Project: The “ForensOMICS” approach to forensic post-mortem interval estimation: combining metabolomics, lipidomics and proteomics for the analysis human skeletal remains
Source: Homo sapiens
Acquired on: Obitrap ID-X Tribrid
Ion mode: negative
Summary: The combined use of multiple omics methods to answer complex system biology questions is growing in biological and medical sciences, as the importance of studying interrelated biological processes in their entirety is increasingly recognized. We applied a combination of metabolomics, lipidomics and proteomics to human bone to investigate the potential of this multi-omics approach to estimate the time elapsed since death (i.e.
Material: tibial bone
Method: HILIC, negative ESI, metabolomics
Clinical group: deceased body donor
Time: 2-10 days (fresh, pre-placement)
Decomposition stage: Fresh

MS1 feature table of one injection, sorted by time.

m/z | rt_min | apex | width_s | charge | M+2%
368.279 | 2.59 | 4.6e4 | 6 | - | -
773.484 | 2.59 | 4.0e4 | 14 | - | -
684.422 | 2.59 | 3.7e4 | 13 | 1 | -
550.349 | 2.60 | 1.5e5 | 7 | - | -
715.453 | 2.60 | 4.8e4 | 7 | 1 | 47
355.284 | 2.61 | 7.5e4 | 5 | 1 | -
372.274 | 2.61 | 6.1e4 | 5 | 1 | -
572.256 | 2.61 | 4.4e4 | 6 | - | -
504.269 | 2.62 | 8.7e4 | 6 | 1 | -
353.182 | 2.62 | 6.9e4 | 5 | 1 | -
742.473 | 2.62 | 5.9e4 | 7 | 1 | -
627.445 | 2.62 | 4.5e4 | 6 | 1 | -
578.380 | 2.62 | 4.3e4 | 5 | 1 | -
640.243 | 2.62 | 3.2e4 | 5 | - | -
839.458 | 2.62 | 3.0e4 | 10 | - | -
594.336 | 2.62 | 1.2e5 | 5 | 1 | -
697.391 | 2.62 | 6.2e4 | 4 | 1 | -
580.359 | 2.62 | 5.5e4 | 9 | - | -
662.324 | 2.62 | 5.1e4 | 6 | - | -
419.351 | 2.62 | 4.2e4 | 6 | - | -
466.327 | 2.62 | 3.0e4 | 5 | - | -
709.486 | 2.63 | 1.3e5 | 24 | - | -
386.289 | 2.63 | 6.5e4 | 6 | - | -
471.330 | 2.63 | 5.7e4 | 6 | - | -
733.486 | 2.63 | 3.5e4 | 5 | - | -
730.314 | 2.63 | 3.2e4 | 4 | - | -
648.393 | 2.63 | 3.0e4 | 6 | - | -
600.385 | 2.64 | 1.1e5 | 5 | 1 | -
598.128 | 2.64 | 4.2e4 | 5 | 1 | 51
620.352 | 2.65 | 1.4e5 | 7 | 1 | -
688.339 | 2.65 | 8.1e4 | 6 | 1 | -
756.326 | 2.66 | 5.9e4 | 5 | 1 | -
530.284 | 2.66 | 3.6e4 | 7 | - | -
656.882 | 2.66 | 3.4e4 | 15 | - | -
824.313 | 2.66 | 3.4e4 | 6 | - | -
438.297 | 2.67 | 8.4e4 | 5 | 1 | -
710.489 | 2.67 | 6.4e4 | 27 | - | -
653.460 | 2.67 | 4.9e4 | 7 | 1 | -
657.456 | 2.67 | 3.5e4 | 7 | 1 | -
510.879 | 2.67 | 3.2e4 | 12 | - | -
512.334 | 2.68 | 3.0e4 | 7 | - | -
412.121 | 2.69 | 5.2e4 | 11 | 1 | -
731.154 | 2.70 | 5.2e4 | 6 | 1 | 63
625.429 | 2.70 | 4.9e4 | 6 | - | -
605.333 | 2.70 | 3.2e4 | 11 | - | -
772.374 | 2.71 | 5.3e4 | 11 | 1 | 40
650.865 | 2.71 | 3.0e4 | 10 | - | -
667.476 | 2.72 | 1.2e5 | 6 | 1 | -
464.312 | 2.72 | 5.3e4 | 7 | 1 | -
807.152 | 2.72 | 4.3e4 | 7 | 1 | 51
389.244 | 2.72 | 3.7e4 | 4 | - | -
730.327 | 2.73 | 4.4e4 | 7 | 2 | -
553.330 | 2.73 | 3.1e4 | 7 | - | -
578.344 | 2.73 | 3.0e4 | 7 | - | -
399.273 | 2.74 | 4.2e4 | 6 | - | -
777.623 | 2.76 | 3.2e4 | 4 | - | -
639.445 | 2.78 | 1.3e5 | 8 | 1 | -
403.322 | 2.78 | 7.1e4 | 5 | 1 | -
473.304 | 2.78 | 6.8e4 | 6 | 1 | -
585.349 | 2.78 | 5.4e4 | 5 | - | -
721.322 | 2.78 | 3.6e4 | 4 | - | -
653.336 | 2.78 | 3.6e4 | 5 | - | -
620.323 | 2.79 | 1.1e5 | 7 | 1 | -
558.331 | 2.79 | 1.0e5 | 6 | - | -
521.081 | 2.79 | 9.2e4 | 6 | 1 | 35
626.318 | 2.79 | 6.7e4 | 6 | - | -
694.305 | 2.79 | 5.4e4 | 5 | 1 | 49
834.291 | 2.79 | 5.2e4 | 5 | 1 | -
392.255 | 2.79 | 4.9e4 | 5 | - | -
560.328 | 2.79 | 4.4e4 | 5 | - | -
663.536 | 2.79 | 4.3e4 | 5 | 1 | -
797.575 | 2.79 | 4.3e4 | 6 | 1 | -
762.292 | 2.79 | 3.8e4 | 7 | - | -
988.985 | 2.79 | 3.6e4 | 5 | - | -
1044.269 | 2.79 | 3.5e4 | 5 | - | -
510.347 | 2.79 | 3.2e4 | 3 | - | -
830.280 | 2.79 | 3.2e4 | 5 | - | -
665.461 | 2.80 | 1.4e5 | 7 | - | -
1091.721 | 2.80 | 1.3e5 | 5 | 1 | 25
688.310 | 2.80 | 1.1e5 | 6 | 1 | -
710.290 | 2.80 | 1.0e5 | 6 | 1 | -
683.420 | 2.80 | 7.8e4 | 11 | - | -
475.341 | 2.80 | 7.7e4 | 5 | 1 | -
766.304 | 2.80 | 6.7e4 | 6 | 1 | -
567.388 | 2.80 | 6.7e4 | 5 | - | -
402.284 | 2.80 | 6.5e4 | 6 | - | -
561.378 | 2.80 | 6.1e4 | 7 | 1 | -
599.377 | 2.80 | 5.6e4 | 5 | - | -
846.265 | 2.80 | 5.5e4 | 7 | 1 | -
823.590 | 2.80 | 5.5e4 | 9 | - | -
993.590 | 2.80 | 5.3e4 | 4 | 1 | -
859.533 | 2.80 | 5.0e4 | 4 | - | -
625.259 | 2.80 | 4.9e4 | 10 | - | -
708.472 | 2.80 | 4.6e4 | 9 | - | -
795.558 | 2.80 | 3.8e4 | 6 | - | -
495.313 | 2.80 | 3.7e4 | 6 | - | -
908.295 | 2.81 | 1.0e5 | 6 | 1 | -
827.585 | 2.81 | 7.3e4 | 9 | 1 | -
701.591 | 2.81 | 7.3e4 | 4 | 1 | -
778.277 | 2.81 | 7.0e4 | 6 | 1 | -
1159.708 | 2.81 | 5.3e4 | 4 | - | -
976.282 | 2.81 | 5.2e4 | 5 | 1 | -
875.527 | 2.81 | 4.7e4 | 6 | 1 | -
821.574 | 2.81 | 4.1e4 | 8 | 1 | -
371.064 | 2.81 | 3.5e4 | 8 | - | -
902.278 | 2.81 | 3.2e4 | 5 | - | -
644.379 | 2.81 | 3.1e4 | 7 | - | -
511.471 | 2.82 | 1.3e5 | 3 | 1 | -
564.264 | 2.82 | 9.9e4 | 5 | 1 | -
440.282 | 2.82 | 9.8e4 | 5 | - | -
698.317 | 2.82 | 6.4e4 | 6 | 1 | -
764.575 | 2.82 | 4.6e4 | 11 | - | -
689.391 | 2.82 | 4.0e4 | 12 | - | -
659.545 | 2.82 | 3.8e4 | 2 | 1 | -
484.328 | 2.82 | 3.6e4 | 11 | - | -
442.279 | 2.82 | 3.1e4 | 5 | - | -
451.308 | 2.83 | 1.2e5 | 12 | - | -
450.297 | 2.83 | 8.1e4 | 6 | - | -
353.162 | 2.83 | 6.6e4 | 6 | 1 | -
666.464 | 2.83 | 5.7e4 | 8 | - | -
463.377 | 2.83 | 5.6e4 | 6 | - | -
1111.002 | 2.83 | 5.3e4 | 5 | - | -
374.130 | 2.83 | 5.3e4 | 5 | - | -
914.253 | 2.83 | 4.1e4 | 8 | - | -
409.330 | 2.83 | 3.9e4 | 6 | - | -
612.390 | 2.83 | 3.2e4 | 11 | - | -
406.305 | 2.83 | 3.1e4 | 11 | - | -
825.437 | 2.83 | 3.0e4 | 8 | - | -
718.364 | 2.83 | 3.0e4 | 10 | - | -
659.471 | 2.84 | 1.1e5 | 6 | 1 | -
693.491 | 2.84 | 9.5e4 | 8 | 1 | -
707.471 | 2.84 | 9.4e4 | 11 | - | -
537.487 | 2.84 | 8.5e4 | 4 | - | -
600.374 | 2.84 | 7.9e4 | 13 | - | -
536.197 | 2.84 | 7.1e4 | 14 | - | -
601.393 | 2.84 | 6.9e4 | 8 | - | -
691.477 | 2.84 | 6.2e4 | 10 | - | -
423.144 | 2.84 | 5.7e4 | 4 | - | -
676.462 | 2.84 | 5.5e4 | 9 | - | -
584.390 | 2.84 | 5.0e4 | 5 | - | -
650.366 | 2.84 | 4.6e4 | 10 | - | -
513.377 | 2.84 | 4.3e4 | 10 | - | -
686.426 | 2.84 | 4.1e4 | 13 | - | -
1053.700 | 2.84 | 3.4e4 | 9 | - | -
807.426 | 2.84 | 3.3e4 | 11 | - | -
824.595 | 2.84 | 3.2e4 | 12 | - | -
368.245 | 2.85 | 1.5e5 | 8 | - | -
439.282 | 2.85 | 1.3e5 | 8 | - | -
616.282 | 2.85 | 1.3e5 | 5 | 1 | -
627.409 | 2.85 | 8.4e4 | 9 | - | -
469.127 | 2.85 | 6.8e4 | 11 | 1 | -
606.322 | 2.85 | 6.5e4 | 11 | 1 | -
688.389 | 2.85 | 6.2e4 | 15 | - | -
538.490 | 2.85 | 5.2e4 | 4 | - | -
613.393 | 2.85 | 3.9e4 | 9 | - | -
503.372 | 2.85 | 3.5e4 | 5 | - | -
499.362 | 2.85 | 3.4e4 | 5 | - | -
519.388 | 2.85 | 3.4e4 | 11 | - | -
662.363 | 2.85 | 3.2e4 | 7 | - | -
820.244 | 2.85 | 3.2e4 | 5 | - | -
1103.015 | 2.85 | 3.1e4 | 4 | - | -
690.225 | 2.85 | 3.1e4 | 4 | - | -
379.278 | 2.86 | 1.4e5 | 10 | - | -
684.269 | 2.86 | 9.0e4 | 6 | - | -
805.620 | 2.86 | 8.5e4 | 11 | 1 | -
618.351 | 2.86 | 8.2e4 | 10 | 1 | -
1003.669 | 2.86 | 6.7e4 | 5 | 1 | -
477.323 | 2.86 | 6.4e4 | 5 | - | -
471.378 | 2.86 | 5.7e4 | 5 | - | -
540.365 | 2.86 | 5.0e4 | 7 | - | -
833.575 | 2.86 | 4.7e4 | 8 | 1 | -
441.279 | 2.86 | 4.3e4 | 8 | - | -
661.399 | 2.86 | 4.3e4 | 11 | - | -
373.043 | 2.86 | 4.2e4 | 8 | - | -
375.255 | 2.86 | 4.1e4 | 10 | - | -
752.256 | 2.86 | 4.0e4 | 8 | - | -
409.289 | 2.86 | 3.2e4 | 8 | - | -
807.559 | 2.86 | 3.2e4 | 12 | - | -
1037.708 | 2.86 | 3.1e4 | 8 | - | -
494.358 | 2.87 | 1.1e5 | 11 | - | -
698.448 | 2.87 | 4.0e4 | 10 | - | -
705.491 | 2.87 | 3.7e4 | 8 | - | -
491.316 | 2.87 | 3.5e4 | 13 | 1 | -
677.460 | 2.87 | 3.1e4 | 9 | - | -
559.305 | 2.87 | 3.0e4 | 10 | - | -
685.560 | 2.88 | 1.1e5 | 5 | 1 | -
420.321 | 2.88 | 1.1e5 | 12 | - | -
731.439 | 2.88 | 9.5e4 | 13 | 1 | -
853.600 | 2.88 | 8.9e4 | 9 | 1 | -
483.326 | 2.88 | 8.8e4 | 9 | - | -
763.573 | 2.88 | 7.6e4 | 11 | - | -
580.528 | 2.88 | 6.9e4 | 3 | - | -
397.087 | 2.88 | 6.6e4 | 9 | - | -
591.460 | 2.88 | 6.5e4 | 7 | - | -
438.287 | 2.88 | 6.2e4 | 9 | - | -
879.578 | 2.88 | 5.5e4 | 7 | - | -
851.585 | 2.88 | 5.0e4 | 10 | 1 | -
411.268 | 2.88 | 5.0e4 | 9 | - | -
684.423 | 2.88 | 4.8e4 | 12 | - | -
825.569 | 2.88 | 4.8e4 | 9 | - | -
